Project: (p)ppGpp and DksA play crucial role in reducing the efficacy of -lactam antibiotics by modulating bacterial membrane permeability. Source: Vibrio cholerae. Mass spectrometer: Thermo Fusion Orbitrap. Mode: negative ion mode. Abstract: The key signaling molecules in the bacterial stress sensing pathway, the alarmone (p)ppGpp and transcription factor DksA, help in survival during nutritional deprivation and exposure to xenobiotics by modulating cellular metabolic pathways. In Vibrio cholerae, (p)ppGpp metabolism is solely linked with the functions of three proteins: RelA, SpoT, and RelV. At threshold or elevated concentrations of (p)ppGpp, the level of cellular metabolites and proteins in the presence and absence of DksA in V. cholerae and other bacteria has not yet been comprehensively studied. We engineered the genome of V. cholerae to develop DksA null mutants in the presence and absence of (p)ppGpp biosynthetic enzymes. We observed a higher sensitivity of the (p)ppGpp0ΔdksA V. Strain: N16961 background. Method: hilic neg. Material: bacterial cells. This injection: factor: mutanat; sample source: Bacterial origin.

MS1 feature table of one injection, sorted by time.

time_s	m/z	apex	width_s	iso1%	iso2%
301	637.7708	5.6e3	35	-	-
303	165.0404	4.9e4	50	-	-
303	244.1192	9.3e3	9	-	-
303	258.9783	8.6e3	12	-	-
303	580.0263	6.9e3	7	-	-
303	154.8686	5.4e3	27	-	-
303	406.1359	5.4e3	9	-	-
303	392.1830	5.0e3	12	-	-
304	145.0505	3.0e4	18	-	-
304	223.0015	2.7e4	14	-	-
304	296.9341	2.1e4	12	-	-
304	265.1481	1.4e4	11	-	-
304	149.0468	1.2e4	9	-	-
304	686.1422	1.2e4	16	-	-
304	173.0567	1.1e4	18	-	-
304	204.0336	7.6e3	11	-	-
304	202.0721	7.2e3	11	-	-
304	342.5673	7.1e3	9	-	-
304	158.1266	6.9e3	53	-	-
304	187.1088	6.9e3	23	-	-
304	207.0275	6.5e3	11	-	-
304	113.0606	5.5e3	28	-	-
306	338.1095	2.5e4	11	-	-
306	339.2001	1.5e4	9	-	-
306	201.1245	1.5e4	9	-	-
306	274.1411	1.3e4	12	-	-
306	280.9603	7.2e3	9	-	-
306	372.8641	6.9e3	7	-	-
306	144.0301	6.8e3	11	-	-
306	141.0920	6.2e3	71	-	-
308	228.9078	6.9e3	28	-	-
310	248.9734	8.3e3	53	-	-
310	300.8694	7.9e3	25	-	-
310	225.1861	7.0e3	183	-	-
310	100.0402	6.6e3	27	-	-
310	302.8405	6.1e3	23	-	-
310	104.9537	6.1e3	27	-	-
310	374.6814	5.5e3	21	-	-
310	266.7962	5.3e3	7	-	-
310	309.8594	5.1e3	13	-	-
310	412.6215	4.8e3	13	-	-
312	221.9764	2.6e4	21	-	-
312	102.9567	2.0e4	43	-	-
312	298.1775	1.5e4	18	-	-
312	310.9943	1.4e4	25	-	-
312	232.0052	1.3e4	18	-	-
312	325.1156	1.2e4	12	-	-
312	121.9439	9.3e3	30	-	-
312	394.6502	9.0e3	20	-	-
312	706.3547	7.7e3	23	-	-
312	312.9916	6.9e3	18	-	-
312	296.7598	4.8e3	28	-	-
313	149.0468	1.9e4	11	-	-
313	464.5877	1.5e4	18	-	-
313	201.8021	1.4e4	28	-	-
313	542.5154	1.2e4	20	-	-
313	146.9658	9.3e3	30	-	-
313	299.0111	8.7e3	9	-	-
313	290.8405	7.1e3	39	-	-
313	178.9429	6.0e3	34	-	-
313	139.9754	5.8e3	44	-	-
313	153.0305	5.1e3	9	-	-
313	384.9268	5.1e3	21	-	-
313	207.9994	5.1e3	13	-	-
315	258.7643	5.8e4	25	-	-
315	258.1461	5.5e4	11	-	-
315	243.0624	4.7e4	7	-	-
315	220.9711	4.7e4	25	-	-
315	334.6942	4.6e4	25	-	-
315	153.8685	4.3e4	44	-	-
315	256.7672	4.2e4	28	-	-
315	305.0474	4.1e4	9	-	-
315	302.0663	3.6e4	9	-	-
315	164.8393	3.5e4	7	-	-
315	311.0999	3.4e4	20	-	-
315	257.8193	3.3e4	30	-	-
315	318.7202	3.3e4	25	-	-
315	330.6999	2.9e4	23	-	-
315	408.6269	2.8e4	20	-	-
315	155.8655	2.4e4	48	-	-
315	336.6916	2.2e4	21	-	-
315	466.5852	2.2e4	20	-	-
315	158.8466	2.2e4	30	-	-
315	406.6295	2.2e4	21	-	-
315	227.0329	2.1e4	32	-	-
315	222.9681	2.1e4	14	-	-
315	247.0405	2.1e4	18	-	-
315	482.5594	2.1e4	23	-	-
315	480.5622	2.0e4	20	-	-
315	390.6552	1.8e4	21	-	-
315	244.1304	1.8e4	7	-	-
315	316.1516	1.7e4	12	-	-
315	540.5181	1.7e4	21	-	-
315	484.5569	1.7e4	18	-	-
315	217.1194	1.6e4	16	-	-
315	300.7491	1.6e4	23	-	-
315	166.8351	1.5e4	13	-	-
315	320.7175	1.5e4	20	-	-
315	688.3837	1.4e4	18	-	-
315	556.4921	1.4e4	25	-	-
